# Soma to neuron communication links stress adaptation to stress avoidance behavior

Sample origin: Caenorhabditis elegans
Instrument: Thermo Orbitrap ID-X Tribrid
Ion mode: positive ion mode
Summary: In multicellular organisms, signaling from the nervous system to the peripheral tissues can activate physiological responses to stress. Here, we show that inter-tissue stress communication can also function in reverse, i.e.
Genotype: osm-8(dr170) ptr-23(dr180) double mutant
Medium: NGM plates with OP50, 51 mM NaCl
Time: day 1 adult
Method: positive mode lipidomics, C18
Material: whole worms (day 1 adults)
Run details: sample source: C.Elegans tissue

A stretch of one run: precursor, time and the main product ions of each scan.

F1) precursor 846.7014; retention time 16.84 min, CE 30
(158.0005, 21)
(184.0736, 100)
(296.1520, 18)
(457.2438, 21)
(686.3380, 23)
(773.3912, 21)

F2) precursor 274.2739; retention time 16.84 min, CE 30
(53.2574, 12)
(56.9984, 13)
(83.8394, 14)
(108.2044, 15)
(209.5762, 14)
(239.1284, 16)
(274.2735, 100)

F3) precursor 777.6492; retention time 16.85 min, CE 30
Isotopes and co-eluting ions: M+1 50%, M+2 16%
(174.8452, 27)
(184.0737, 100)
(185.0769, 26)
(234.8883, 23)
(267.0688, 26)
(531.5795, 28)

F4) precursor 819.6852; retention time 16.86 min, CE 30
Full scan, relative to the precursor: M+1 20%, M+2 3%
(86.0963, 5)
(104.1068, 2)
(124.9995, 2)
(184.0427, 2)
(184.0732, 100)
(185.0765, 33)
(186.0775, 26)
(187.0807, 4)

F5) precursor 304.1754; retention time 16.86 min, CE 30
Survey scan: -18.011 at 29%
(53.3454, 100)
(54.7207, 92)
(107.4153, 93)
(135.4467, 88)
(160.5606, 99)
(287.4972, 97)

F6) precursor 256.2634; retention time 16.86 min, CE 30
(91.9687, 15)
(95.9312, 14)
(127.8711, 15)
(142.0160, 15)
(194.0091, 21)
(256.2630, 100)

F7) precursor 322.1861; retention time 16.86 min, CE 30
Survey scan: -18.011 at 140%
(59.3170, 83)
(60.6457, 86)
(65.8292, 90)
(137.6851, 100)
(146.7528, 82)
(155.6675, 94)

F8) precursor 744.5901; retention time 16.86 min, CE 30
(121.0089, 40)
(318.9086, 38)
(339.2896, 100)
(603.5618, 63)

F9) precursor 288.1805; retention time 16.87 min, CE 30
(88.0756, 37)
(106.0862, 100)
(227.2014, 29)
(234.2584, 15)

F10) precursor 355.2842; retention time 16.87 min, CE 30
(71.1021, 100)
(115.9033, 89)
(121.9927, 94)
(263.2034, 98)

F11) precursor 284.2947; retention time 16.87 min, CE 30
(121.1008, 38)
(284.2956, 100)

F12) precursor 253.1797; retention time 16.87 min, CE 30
(80.4783, 95)
(86.0745, 84)
(139.0732, 94)
(175.5266, 91)
(177.3443, 100)
(243.6014, 93)

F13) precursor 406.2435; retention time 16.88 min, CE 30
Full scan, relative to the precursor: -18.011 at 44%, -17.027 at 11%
(170.7340, 92)
(216.5527, 100)
(361.0593, 93)

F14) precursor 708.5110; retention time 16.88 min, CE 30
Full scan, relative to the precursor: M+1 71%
(134.9805, 9)
(293.1407, 12)
(495.2674, 91)
(551.3311, 100)
(607.3895, 68)
(608.4004, 10)
(658.9138, 10)
(663.4525, 35)

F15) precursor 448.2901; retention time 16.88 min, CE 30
(59.0603, 64)
(72.8907, 29)
(82.0584, 29)
(88.1121, 100)
(119.9040, 28)
(162.1382, 30)
(300.9326, 32)

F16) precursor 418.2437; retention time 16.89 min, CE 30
(71.7639, 33)
(88.1122, 100)
(98.8355, 35)
(268.0958, 35)
(292.1734, 42)

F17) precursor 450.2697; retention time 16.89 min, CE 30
(59.0604, 100)
(60.0805, 41)
(88.1121, 89)
(97.0646, 56)
(123.0808, 45)
(175.9729, 48)

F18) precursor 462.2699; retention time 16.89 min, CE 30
(54.2924, 56)
(61.3697, 55)
(88.1123, 100)
(102.1271, 83)
(216.8576, 53)

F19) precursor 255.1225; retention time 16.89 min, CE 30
(58.5492, 100)
(58.7703, 93)
(82.4919, 86)
(192.4872, 87)

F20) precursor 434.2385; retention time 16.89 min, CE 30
(54.0934, 62)
(58.4073, 54)
(88.1119, 100)
(194.1102, 73)
(242.6741, 63)
(248.7063, 73)
(375.2267, 67)

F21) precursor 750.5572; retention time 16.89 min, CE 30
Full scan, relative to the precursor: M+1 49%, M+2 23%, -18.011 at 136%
(88.1120, 100)
(319.9550, 5)
(695.7570, 5)

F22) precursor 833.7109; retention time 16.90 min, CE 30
(102.1275, 52)
(145.8139, 6)
(165.0264, 6)
(184.0731, 11)
(250.2544, 25)
(251.2583, 8)
(268.2634, 46)
(269.2654, 15)
(286.2745, 20)
(287.2767, 7)
(458.0403, 6)
(566.9068, 6)
(591.5700, 14)
(595.8721, 6)
(631.7372, 6)
(635.6137, 32)
(652.6227, 29)
(653.6270, 100)
(654.6379, 7)
(696.5342, 6)

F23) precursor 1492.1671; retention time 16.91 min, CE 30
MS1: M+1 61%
(184.0730, 45)
(495.9583, 34)
(591.5746, 79)
(619.5678, 100)

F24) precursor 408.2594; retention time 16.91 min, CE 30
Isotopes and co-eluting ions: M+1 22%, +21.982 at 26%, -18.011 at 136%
(57.8678, 69)
(74.6264, 76)
(77.3240, 82)
(84.8753, 80)
(97.0642, 96)
(114.3634, 71)
(196.6297, 100)
(379.4196, 83)

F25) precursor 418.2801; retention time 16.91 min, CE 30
(59.0602, 96)
(74.0968, 48)
(88.1118, 100)
(97.0648, 45)
(102.1277, 40)
(123.0807, 51)
(345.0885, 42)

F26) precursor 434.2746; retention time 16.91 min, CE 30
(88.1120, 100)
(99.0436, 36)
(284.3321, 31)
(292.9715, 30)
(361.6673, 34)

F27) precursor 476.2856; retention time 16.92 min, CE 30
(59.0604, 100)
(67.0131, 31)
(88.1119, 58)
(102.1280, 47)
(112.0130, 35)
(348.1395, 38)

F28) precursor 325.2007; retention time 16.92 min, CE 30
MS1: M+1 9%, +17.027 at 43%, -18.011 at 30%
(93.8103, 96)
(100.5419, 75)
(123.0807, 100)
(145.2995, 78)

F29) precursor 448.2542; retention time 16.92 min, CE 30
(59.0607, 23)
(82.0432, 15)
(88.1119, 100)
(276.0074, 15)

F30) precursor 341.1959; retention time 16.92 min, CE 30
(88.1122, 100)
(111.0146, 87)
(178.8244, 81)

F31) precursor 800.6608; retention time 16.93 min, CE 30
(86.0964, 4)
(184.0732, 100)
(185.0751, 4)
(250.2543, 20)
(277.9049, 4)
(602.5911, 5)
(617.5491, 9)
(638.8181, 5)

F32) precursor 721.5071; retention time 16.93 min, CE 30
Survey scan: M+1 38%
(81.4558, 88)
(97.9781, 100)
(113.2035, 93)
(148.5606, 99)

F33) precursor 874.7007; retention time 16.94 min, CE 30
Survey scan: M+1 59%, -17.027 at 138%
(184.0735, 100)
(272.1063, 51)
(299.0374, 46)
(529.9343, 48)
(714.2533, 44)

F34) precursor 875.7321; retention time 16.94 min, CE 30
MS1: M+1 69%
(142.9443, 45)
(179.7902, 35)
(184.0735, 100)
(229.7611, 38)
(452.2710, 46)

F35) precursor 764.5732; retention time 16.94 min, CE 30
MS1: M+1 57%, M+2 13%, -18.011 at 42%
(102.1277, 100)
(184.0743, 9)
(230.7944, 7)
(359.9252, 6)
(557.5963, 6)
(694.2861, 7)

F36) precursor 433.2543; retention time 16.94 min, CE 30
(59.0604, 100)
(72.0480, 27)
(88.1119, 55)
(97.0646, 27)
(189.8657, 27)
(334.7450, 33)
(370.0043, 32)

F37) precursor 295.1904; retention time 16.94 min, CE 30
(57.0223, 89)
(90.9598, 73)
(181.2235, 100)
(199.0686, 75)

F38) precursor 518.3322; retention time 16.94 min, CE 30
(59.0604, 45)
(74.0960, 36)
(88.1122, 100)
(102.1275, 44)
(206.1646, 29)
(255.9171, 35)

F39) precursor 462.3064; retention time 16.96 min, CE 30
(59.0603, 52)
(88.1121, 100)
(102.1279, 85)
(111.0347, 35)
(144.8528, 35)

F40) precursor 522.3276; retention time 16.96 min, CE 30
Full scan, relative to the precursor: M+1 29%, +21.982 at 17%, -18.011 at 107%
(88.1120, 100)
(97.0650, 35)
(162.1265, 35)
(218.0489, 39)
(262.0992, 36)

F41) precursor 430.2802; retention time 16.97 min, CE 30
(58.5527, 23)
(59.1231, 24)
(59.9486, 20)
(62.8301, 25)
(88.1120, 100)
(263.0909, 20)

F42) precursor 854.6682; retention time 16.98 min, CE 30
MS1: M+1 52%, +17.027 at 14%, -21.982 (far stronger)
(94.9639, 5)
(95.0754, 1)
(184.0732, 15)
(488.3197, 1)
(854.6675, 100)

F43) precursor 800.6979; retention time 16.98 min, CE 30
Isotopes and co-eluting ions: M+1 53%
(184.0731, 100)
(209.1391, 7)
(236.2376, 6)
(250.2532, 12)
(263.0992, 7)
(602.5897, 9)

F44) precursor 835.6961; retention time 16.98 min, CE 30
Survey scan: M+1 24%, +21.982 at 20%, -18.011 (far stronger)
(184.0737, 100)
(268.2634, 20)
(269.2670, 16)
(653.6345, 23)
(654.6337, 41)
(655.6381, 49)

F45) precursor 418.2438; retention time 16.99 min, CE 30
(88.1121, 100)
(102.1275, 52)
(188.1930, 46)
(192.0062, 46)
(200.8445, 45)
(319.2498, 43)
(396.8406, 45)

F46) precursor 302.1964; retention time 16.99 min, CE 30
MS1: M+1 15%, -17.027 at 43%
(50.5038, 97)
(54.5190, 85)
(104.8639, 100)
(156.7429, 88)
(265.1630, 88)

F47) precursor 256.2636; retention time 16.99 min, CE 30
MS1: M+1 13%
(249.7067, 16)
(256.2641, 100)

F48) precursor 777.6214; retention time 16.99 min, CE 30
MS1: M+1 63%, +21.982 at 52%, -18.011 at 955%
(184.0732, 21)
(555.6600, 9)
(565.4826, 9)
(636.6232, 16)
(701.6091, 29)
(777.6217, 100)

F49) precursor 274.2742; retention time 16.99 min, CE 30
(67.2999, 14)
(81.6143, 14)
(84.5790, 15)
(94.1430, 15)
(107.0978, 13)
(193.1240, 26)
(274.2733, 100)

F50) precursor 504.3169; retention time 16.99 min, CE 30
(61.3525, 34)
(88.1122, 100)
(137.4484, 30)
(167.2269, 31)

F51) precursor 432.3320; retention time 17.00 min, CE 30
(59.0602, 48)
(88.1121, 100)
(93.5774, 24)
(94.5369, 22)
(127.2328, 21)
(141.2889, 23)
(228.3062, 22)
(239.6561, 31)

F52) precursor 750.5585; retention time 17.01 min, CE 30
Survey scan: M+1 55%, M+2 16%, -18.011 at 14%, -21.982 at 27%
(88.1120, 100)
(114.4112, 4)
(433.0706, 4)

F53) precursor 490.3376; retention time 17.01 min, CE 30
(59.0606, 34)
(88.1117, 100)
(148.0999, 30)
(180.9096, 27)
(197.2440, 26)
(432.8117, 31)

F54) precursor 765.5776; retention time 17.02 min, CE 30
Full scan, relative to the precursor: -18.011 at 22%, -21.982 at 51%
(81.0698, 41)
(102.0911, 46)
(102.1274, 58)
(103.1314, 42)
(120.9660, 87)
(129.9639, 39)
(164.0087, 94)
(625.5477, 48)
(723.5328, 100)

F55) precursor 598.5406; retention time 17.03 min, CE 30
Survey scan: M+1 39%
(88.1119, 100)
(286.1699, 93)
(321.1258, 99)
(519.4156, 95)

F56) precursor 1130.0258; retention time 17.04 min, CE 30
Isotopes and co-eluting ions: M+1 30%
(139.6397, 77)
(771.1385, 99)
(804.3171, 80)
(1092.6521, 100)

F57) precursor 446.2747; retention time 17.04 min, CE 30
(50.9939, 34)
(88.1121, 100)
(103.0269, 29)
(306.7623, 31)
(308.7210, 32)

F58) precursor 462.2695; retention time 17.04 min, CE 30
(88.1120, 100)
(99.0439, 38)
(102.1274, 65)
(236.9030, 34)
(356.0650, 36)
(377.2320, 34)
(430.0615, 38)

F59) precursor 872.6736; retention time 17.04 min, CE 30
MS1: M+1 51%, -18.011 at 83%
(114.1217, 17)
(123.1177, 19)
(184.0737, 25)
(209.0815, 29)
(303.1242, 36)
(688.6235, 57)
(689.6238, 100)
(813.6224, 61)
(872.6782, 19)

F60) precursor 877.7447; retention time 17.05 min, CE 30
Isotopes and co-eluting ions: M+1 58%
(113.3225, 69)
(164.2276, 79)
(184.0744, 100)
(467.4211, 79)
(652.6235, 84)

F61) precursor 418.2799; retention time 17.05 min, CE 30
(51.8993, 40)
(59.0603, 84)
(88.1120, 100)
(244.0784, 39)
(244.1637, 38)
(295.9743, 41)
(303.9517, 50)

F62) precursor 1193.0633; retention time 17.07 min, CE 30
(127.1476, 100)
(545.4352, 98)
(560.6257, 98)
(840.0494, 90)
(853.4222, 100)

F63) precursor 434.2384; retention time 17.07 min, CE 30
(59.0605, 52)
(88.1119, 100)
(92.9364, 27)
(105.8713, 26)
(121.1007, 29)
(281.0903, 25)
(405.3810, 25)
